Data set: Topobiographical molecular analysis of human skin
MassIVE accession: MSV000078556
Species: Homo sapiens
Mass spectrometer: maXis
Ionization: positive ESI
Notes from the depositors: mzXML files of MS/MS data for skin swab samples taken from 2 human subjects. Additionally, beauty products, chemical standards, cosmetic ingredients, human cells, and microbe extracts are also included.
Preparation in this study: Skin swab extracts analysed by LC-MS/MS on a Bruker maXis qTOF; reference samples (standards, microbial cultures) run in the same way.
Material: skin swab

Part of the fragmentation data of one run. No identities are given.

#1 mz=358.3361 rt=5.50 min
strong (>30%): 163.075 105.033
medium (5-30%): 322.316 356.276 164.077 106.038 240.166 339.291 118.055 356.303 307.250 326.223 265.208 269.104 271.157 279.235 91.054 94.047 107.069 153.091 269.140 282.153

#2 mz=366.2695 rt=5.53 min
strong (>30%): 177.090 299.193 348.249 170.081 243.155 243.097 249.151 329.261 123.118 267.151 132.062 205.090 205.155 219.209 229.071 264.984 237.113 364.286 130.068 244.161 303.924 342.162

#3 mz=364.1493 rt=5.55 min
strong (>30%): 341.129 164.078 163.075 331.183 323.120 362.145 305.109 105.038 158.990 362.299 136.916 224.148 135.075 209.130 291.152 137.142 321.696 155.071
medium (5-30%): 163.139 139.072 143.087 177.094

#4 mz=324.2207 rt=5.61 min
strong (>30%): 249.183
medium (5-30%): 137.097 250.186 125.094 231.171 278.208
weak (<5%): 295.196 123.078 95.048 106.034 221.157 250.059 119.087 182.119 292.738 187.027 277.069 109.062 147.084 147.116 165.124 175.149

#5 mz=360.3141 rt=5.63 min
strong (>30%): 163.075 105.034 360.311 164.077 104.070
medium (5-30%): 122.080 343.299 119.081 230.111 306.122 122.015 232.030 125.094 112.981 221.222 254.040 333.714 149.090 162.913 302.950
weak (<5%): 209.127 295.227

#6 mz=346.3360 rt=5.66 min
strong (>30%): 346.331 164.078
medium (5-30%): 149.060 310.309 163.075 328.318 298.313 105.033 282.315 246.137 137.130 339.203 263.246 325.164 155.053 162.127 213.152 314.236 111.114 147.070 284.167 313.200

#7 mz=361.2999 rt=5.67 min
strong (>30%): 163.075
medium (5-30%): 105.033 164.079 359.214 279.232 109.102 317.194 105.052 106.036 308.750 177.094 211.084 328.179 178.103 207.211 241.184 149.054 260.186 339.210 110.970 243.201 262.227

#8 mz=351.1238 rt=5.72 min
strong (>30%): 351.119
medium (5-30%): 349.165
weak (<5%): 332.157 226.100 111.121 151.102 259.136 319.307 251.129 253.260 209.087 326.186 97.965 131.982 167.148 238.852 251.224 253.150 199.999 210.152 223.972 278.209

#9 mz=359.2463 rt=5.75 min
strong (>30%): 163.075 105.033
medium (5-30%): 164.077 325.276 232.091 341.345 171.104 357.301 165.082 272.140 151.110 199.125 296.239
weak (<5%): 106.032 166.029 228.232 341.287 193.116 193.199 201.145 252.083 307.208

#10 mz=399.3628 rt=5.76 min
strong (>30%): 296.295 297.299
medium (5-30%): 399.358 397.281
weak (<5%): 379.302 201.122 228.031 226.105 295.326 308.028 339.075 259.117 294.353 319.712 342.279 383.278 114.007 123.127 159.093 205.084 217.165 361.307

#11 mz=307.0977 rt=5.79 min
strong (>30%): 307.094 163.074
medium (5-30%): 291.196 153.092 177.131 164.079 263.200 285.183 227.887 154.096 264.214 109.101 171.117 294.189 212.137 305.209
weak (<5%): 145.106 207.139 250.084 273.187 115.075 121.079

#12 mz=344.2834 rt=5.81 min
strong (>30%): 163.074 106.050
medium (5-30%): 105.032 327.078 239.234 164.079 328.083 344.279 200.142 229.086 137.135 334.696 326.270 342.669 91.056 119.053 327.250 107.065 161.924 237.216 299.190 307.230

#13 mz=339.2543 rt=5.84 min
strong (>30%): 337.105
medium (5-30%): 105.031 330.207
weak (<5%): 239.963 125.123 323.256 199.150 318.072 311.194 336.918 194.029 293.095 317.211 185.121 296.225 336.218 337.224 163.071 281.246

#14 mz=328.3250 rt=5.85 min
strong (>30%): 310.309
medium (5-30%): 311.315 280.298 149.059
weak (<5%): 287.155 184.094 311.180 187.940 167.068 253.090 281.139 318.207 165.052 266.245 293.277 303.286 121.099 249.229 268.257 273.171 295.230 163.035

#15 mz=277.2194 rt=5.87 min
strong (>30%): 277.216
medium (5-30%): 181.121 195.136 153.090 149.134 235.169 135.117 121.101 179.145 191.143 259.209 109.100 147.118 221.151 131.085 161.133 133.097 177.127 151.115 105.068 145.099 163.147

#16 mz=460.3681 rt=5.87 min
strong (>30%): 460.362
medium (5-30%): 236.149 458.289 271.799
weak (<5%): 161.128 442.343 180.874 282.116 282.310 237.165 378.157 183.116 189.163 355.193 416.213 244.957 266.008 458.347 427.312 444.356 162.976 175.023

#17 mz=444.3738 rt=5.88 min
strong (>30%): 88.864 388.160 163.068 415.759 439.278 199.153 370.081 211.139 233.076 344.184 408.200 164.151 171.112 109.070 145.051 338.211 355.186 441.255 234.932 294.138 315.192 355.144

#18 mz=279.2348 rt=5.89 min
strong (>30%): 279.231 277.216
medium (5-30%): 137.132 109.101 138.136 95.085 195.137 209.152 191.143 261.224 121.099 145.096 96.091 123.116 173.130 133.103 135.117 151.148 167.109 223.169 163.111 105.068

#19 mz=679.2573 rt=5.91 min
strong (>30%): 337.103 365.135
medium (5-30%): 338.106 366.138 317.180 677.334 339.106 367.142
weak (<5%): 283.106 335.191 353.207 156.961 299.252 398.056 590.944 205.155 659.526 196.998 337.237 363.137 414.058 508.246

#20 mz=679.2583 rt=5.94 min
strong (>30%): 337.105 365.136
medium (5-30%): 338.107 366.138
weak (<5%): 339.113 237.147 411.211 153.089 593.257 671.395 143.080 438.695 540.041 627.389 637.445 661.356 149.100 268.120 337.247 362.262 600.344 610.226

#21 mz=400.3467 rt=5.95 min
strong (>30%): 341.274 125.096 142.990 166.175 357.147 141.117 283.173 323.900 366.338 179.007 363.247 380.280 114.056 223.131 326.194 329.200 354.969 375.152 131.000 240.178 298.289 374.262

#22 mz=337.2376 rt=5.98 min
strong (>30%): 337.234
medium (5-30%): 149.056 154.144 179.017 317.179 333.224 132.033 136.916 169.087 178.999 203.175 275.199 299.203 139.075 212.995 272.245 275.226 135.112 136.119 177.094 280.952
weak (<5%): 335.211

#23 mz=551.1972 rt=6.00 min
strong (>30%): 149.059 193.085
medium (5-30%): 105.033 150.064 341.099 194.087 385.142 221.118 250.921 342.119 131.086 511.452 513.919 530.298 131.882 432.106 435.224 511.146 147.075 470.984 528.980 207.142

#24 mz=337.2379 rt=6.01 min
strong (>30%): 319.217 228.118 135.077 217.060 294.196 308.136 125.136 231.210 275.199 277.208 247.124 296.171 297.160 301.210 313.126 328.691 335.213

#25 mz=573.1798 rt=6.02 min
strong (>30%): 337.105 149.062 553.376 497.287 193.084 338.108 195.097 133.086 333.943 558.290 151.083 204.904 571.201 571.383 567.856 107.083 187.128 509.969 529.167 538.344 183.103 247.146

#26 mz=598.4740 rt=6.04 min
strong (>30%): 326.232 308.221
medium (5-30%): 598.468 327.236 580.453 233.189 251.200 268.192 214.145 309.224 280.236 121.098
weak (<5%): 131.085 581.459 230.139 269.210 328.245 226.146 95.085 135.117 105.072 427.105

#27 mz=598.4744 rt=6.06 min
strong (>30%): 326.234 327.235 308.221 233.188
medium (5-30%): 149.130 580.460 105.036 309.219 251.203 581.453 410.089 456.096 163.075 401.718 215.179 214.145 108.092 431.214 234.186 262.215 425.190 457.079

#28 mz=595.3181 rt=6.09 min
strong (>30%): 177.090 401.216 273.169 377.197 105.033
medium (5-30%): 473.277 111.043 402.218 577.294 178.095 274.172 578.301 201.110 505.239 123.044 163.078 112.047 101.061 129.055 456.076 474.274 379.201

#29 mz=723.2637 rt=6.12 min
strong (>30%): 381.109
medium (5-30%): 382.113 383.110
weak (<5%): 385.118 540.734 549.289 156.991 265.159 295.073 370.108 125.096 199.993 553.210 555.209 163.070 273.105 381.180 382.212 105.032 531.750 532.778 552.247

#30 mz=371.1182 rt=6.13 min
strong (>30%): 163.074 105.034
medium (5-30%): 106.036 164.076 369.124 295.047 309.092 293.032 193.008 368.148 281.035
weak (<5%): 297.052 355.275 147.116 150.988 165.975 259.196 166.988 243.208 249.079 279.237 311.049

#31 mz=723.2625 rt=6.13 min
strong (>30%): 381.109
medium (5-30%): 382.110 383.109
weak (<5%): 550.837 384.112 401.120 533.264 288.143 554.895 164.076 197.010 367.858 517.310 105.034 163.075 218.060 388.223 481.204 199.145 335.125 371.195 384.284

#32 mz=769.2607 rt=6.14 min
strong (>30%): 427.104
medium (5-30%): 365.137 446.118 105.033 179.003 428.115 445.112 197.004 163.074 366.139 436.000 532.727 161.131 362.769 438.220 323.078 418.903 429.112 451.252 180.008 190.124 235.047

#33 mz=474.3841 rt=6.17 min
strong (>30%): 474.377
medium (5-30%): 236.149 457.373 456.363
weak (<5%): 177.094 275.239 121.112 163.088 105.032 455.370 472.368 260.078 294.149 114.098 155.103 164.080 332.147 456.298 457.271 161.129 387.245 460.312

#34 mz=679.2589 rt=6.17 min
strong (>30%): 365.136 337.104 366.138
medium (5-30%): 337.235 338.110 367.144 338.240 337.204 339.108
weak (<5%): 397.227 677.377 364.252 132.159 183.014 157.100 198.108 293.208 438.274 507.745 310.178 473.376 540.327

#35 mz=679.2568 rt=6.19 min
strong (>30%): 365.134 337.106
medium (5-30%): 337.236 366.140 338.104 338.236
weak (<5%): 297.106 565.291 231.150 275.141 364.263 146.023 163.075 319.213 339.200 342.217 112.083 202.147 330.157 457.321 677.340 227.090

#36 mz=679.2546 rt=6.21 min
strong (>30%): 365.135 337.102
medium (5-30%): 366.137 337.233 338.110 338.232 599.477
weak (<5%): 296.109 365.265 335.187 339.134 347.149 511.290 531.696 676.283 121.101 300.257 339.170 395.281 161.128 173.134 221.136

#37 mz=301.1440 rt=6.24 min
strong (>30%): 301.142
medium (5-30%): 169.048 263.230 107.931 245.075 214.161 247.250 226.120 245.097 247.175 257.150 275.156 154.124 225.179 258.261 95.084 171.094 190.176 226.168 248.232 191.110 239.135

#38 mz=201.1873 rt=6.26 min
strong (>30%): 201.185 103.075
medium (5-30%): 97.993 164.152 117.092 145.122 183.174 101.057 125.096 123.118 181.155 163.156 179.105 173.152 91.059 104.079 96.099 114.921 135.075 150.090 149.119 155.105

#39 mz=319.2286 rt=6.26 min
strong (>30%): 319.225
medium (5-30%): 317.207 133.088 137.063 240.136 279.152 185.051 127.112 246.216 275.158 281.112 142.990 221.154 285.244 303.238 316.117
weak (<5%): 239.129

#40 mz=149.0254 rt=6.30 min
strong (>30%): 149.023
medium (5-30%): 121.028
weak (<5%): 93.036 105.035 122.030 115.049 78.051 123.032

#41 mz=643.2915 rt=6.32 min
strong (>30%): 365.134
medium (5-30%): 366.138 382.217 486.764 102.067 367.136 509.803 221.157 118.096 327.075 301.143 411.190 578.347 212.984 297.065 333.155 339.211 349.278 562.349 637.942 229.165 286.162

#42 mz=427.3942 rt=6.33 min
strong (>30%): 324.326
medium (5-30%): 325.329 326.335
weak (<5%): 339.185 151.063 263.246 425.298 105.068 95.080 408.176 242.127 387.197 138.138 149.100 197.230 297.130 311.215 378.142 383.172 402.747 133.081 143.878

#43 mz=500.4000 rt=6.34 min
strong (>30%): 500.393
medium (5-30%): 236.147 348.105 474.315 246.921 367.203 177.128 177.110 206.759 352.758 479.827 209.162 253.134 295.232 213.077 233.125 313.257 353.236 444.130 498.366 206.199 229.174

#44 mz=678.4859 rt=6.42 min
strong (>30%): 678.476 365.137 337.106
medium (5-30%): 661.460 366.138 338.106 363.248 662.464 335.263 177.112 635.390 379.149 294.715 319.212 321.206 341.199 119.083 163.040 193.174 121.064 267.083 281.062

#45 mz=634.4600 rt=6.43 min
strong (>30%): 634.453 617.426 319.227
medium (5-30%): 337.096 320.271 327.719 337.234 449.308 323.249 297.177 618.428 321.240 476.336 321.272 173.071 338.104 365.135 315.195 326.239 166.096 395.197 291.193

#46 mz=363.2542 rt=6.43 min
strong (>30%): 363.250
medium (5-30%): 163.077 164.078 105.035 195.135 106.037 138.075
weak (<5%): 265.882 104.977 287.152 107.032 168.119 327.179 111.115 189.029 243.098 334.725 325.229 361.222

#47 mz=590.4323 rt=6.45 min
strong (>30%): 590.425 573.398
medium (5-30%): 177.112 133.085 255.156 447.254 107.085 336.263 335.260 575.410 121.064 221.141 311.022 574.406 240.111 276.021 291.228 320.755 135.115 210.118 265.162 275.137

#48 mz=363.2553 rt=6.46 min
strong (>30%): 164.077 165.081 105.034 163.078 243.100 361.229
medium (5-30%): 322.231 195.028 106.040 128.987 139.927 244.099 135.010 325.222 177.173 277.155 279.240 88.988 121.103 213.042 240.055 361.276

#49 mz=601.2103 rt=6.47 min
strong (>30%): 601.203
medium (5-30%): 301.147 157.105 400.137 233.082 593.921 319.222
weak (<5%): 594.430 237.802 287.145 599.484 194.096 243.081 300.260 303.283 234.073 583.384 251.211 133.094 458.283 581.877 589.804

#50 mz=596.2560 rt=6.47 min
strong (>30%): 163.075 149.059 105.034
medium (5-30%): 399.143 341.100 193.085 369.130 342.108 164.080 150.064 370.137 596.251 594.426 593.439 199.128 593.423 352.187 415.727 106.036 126.065 384.713 428.205

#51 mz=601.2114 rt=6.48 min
strong (>30%): 601.204
weak (<5%): 365.134 233.078 598.452 149.060 150.063 265.172 319.218 281.247 163.075 302.324 268.150 468.289 485.760 223.131 365.246 585.417 175.144 453.333 519.338 106.038 155.097

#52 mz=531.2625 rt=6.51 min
strong (>30%): 531.257
medium (5-30%): 491.340 529.311 284.160 199.038 327.204 383.251 378.730 439.241 244.030 323.707 383.220 133.083 154.015 251.173 210.155 254.223 347.827 435.215 528.419 131.004 147.014

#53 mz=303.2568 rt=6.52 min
strong (>30%): 285.242 211.203
medium (5-30%): 229.215 193.193 249.223 286.244 110.107 123.116 247.228 212.214 95.084 301.169 283.159 183.213 211.009 253.150 154.892 211.078 265.146 223.178 136.117 139.152

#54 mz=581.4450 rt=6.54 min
strong (>30%): 163.074 193.083 579.425 149.060 150.063 571.913 105.033 337.102 227.203 133.084 266.148 578.288 265.144
medium (5-30%): 572.388 227.065 137.061 188.105 271.154 352.735 435.290 146.094 417.244

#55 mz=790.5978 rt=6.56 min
strong (>30%): 773.557 774.559 420.264 134.092 775.578 253.197 637.780 337.959 767.057 235.115
medium (5-30%): 253.147 395.232 466.286 533.389 267.200 528.559 660.297 788.492 112.043 133.087 204.091 228.233

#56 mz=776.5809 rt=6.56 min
strong (>30%): 776.573
medium (5-30%): 133.085 773.558 177.112 759.540 123.041 760.557 519.356 257.247 383.267 578.252 243.068 313.278 380.190 467.708 529.566 275.143 404.900 471.069 606.865 772.784 183.103

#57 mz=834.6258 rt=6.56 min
strong (>30%): 834.615
medium (5-30%): 817.573 339.207 798.386 202.991 173.149 233.912 252.082 257.161 427.165 523.343 529.726 563.104 817.484 207.119 255.137 305.124 305.180 474.354 624.404 170.109 291.104

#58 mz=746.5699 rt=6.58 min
strong (>30%): 746.560
medium (5-30%): 729.531 177.118 730.539
weak (<5%): 365.129 547.330 491.333 744.537 243.133 306.066 341.217 362.853 397.231 265.164 294.182 744.932 271.065 459.271 366.018 575.835 634.401 581.805

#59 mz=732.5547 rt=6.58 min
strong (>30%): 732.545
medium (5-30%): 715.523 163.075 277.069 224.150 405.080 453.337 417.257 730.541 256.171 309.183 387.228 222.143 265.155 345.299 149.056 470.236 105.036 177.112 183.213 233.088 338.091

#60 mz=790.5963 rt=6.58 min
strong (>30%): 790.588
medium (5-30%): 133.090 773.556 288.150 775.550 620.950 210.126 309.178 525.360 424.784 491.240 119.850 280.249 617.467 685.493 788.646 203.016 274.108 287.954 343.889 454.184 361.192
